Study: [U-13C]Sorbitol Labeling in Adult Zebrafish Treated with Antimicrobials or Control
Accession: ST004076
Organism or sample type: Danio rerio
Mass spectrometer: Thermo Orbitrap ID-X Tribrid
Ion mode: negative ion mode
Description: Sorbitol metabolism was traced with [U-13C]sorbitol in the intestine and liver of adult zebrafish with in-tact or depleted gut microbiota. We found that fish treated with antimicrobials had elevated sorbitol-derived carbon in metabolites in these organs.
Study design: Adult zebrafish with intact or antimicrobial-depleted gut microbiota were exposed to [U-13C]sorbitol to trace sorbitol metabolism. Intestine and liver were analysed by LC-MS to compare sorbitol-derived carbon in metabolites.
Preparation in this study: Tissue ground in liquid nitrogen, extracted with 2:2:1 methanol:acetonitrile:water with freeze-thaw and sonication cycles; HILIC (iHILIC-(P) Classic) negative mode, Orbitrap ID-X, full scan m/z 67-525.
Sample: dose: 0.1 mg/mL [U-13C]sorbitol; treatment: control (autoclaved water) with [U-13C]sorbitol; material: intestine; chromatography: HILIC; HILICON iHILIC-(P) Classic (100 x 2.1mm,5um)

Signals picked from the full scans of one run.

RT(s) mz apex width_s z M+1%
288 281.052 1.8e4 13 - -
288 129.020 6.8e3 4 - -
288 267.061 4.1e3 9 - -
288 474.185 4.0e3 6 - -
289 268.071 1.5e4 9 - -
289 267.085 9.4e3 9 - -
289 99.009 9.0e3 3 - -
289 130.089 8.5e3 3 - -
289 263.041 5.5e3 14 - -
289 73.030 4.1e3 5 - -
290 135.031 1.4e4 4 1 9
290 293.178 4.4e3 8 - -
291 535.156 1.8e4 8 1 29
291 171.027 1.2e4 14 1 10
291 268.074 1.2e4 8 - -
291 498.359 7.4e3 10 - -
291 201.038 7.0e3 13 - -
291 236.007 6.6e3 21 - -
291 349.077 5.9e3 9 1 14
291 196.028 4.4e3 10 - -
291 357.106 5.6e4 7 1 10
291 187.042 4.3e4 7 1 2
291 330.070 8.5e3 13 - -
291 303.050 8.4e3 12 1 14
291 179.058 5.4e3 13 - -
292 179.056 1.4e4 10 - -
292 255.235 1.0e4 6 - -
292 171.029 7.2e3 8 1 17
292 470.190 5.8e3 9 - -
292 210.088 9.4e3 18 1 14
293 143.036 2.6e4 4 - -
293 182.990 2.1e4 10 - -
293 145.016 6.1e3 4 - -
293 187.042 3.1e4 7 1 6
293 87.009 1.6e4 11 - -
293 236.005 9.4e3 35 1 9
293 177.042 8.6e3 3 - -
293 90.030 6.3e3 7 - -
293 202.108 6.0e3 12 - -
293 158.120 4.9e3 9 - -
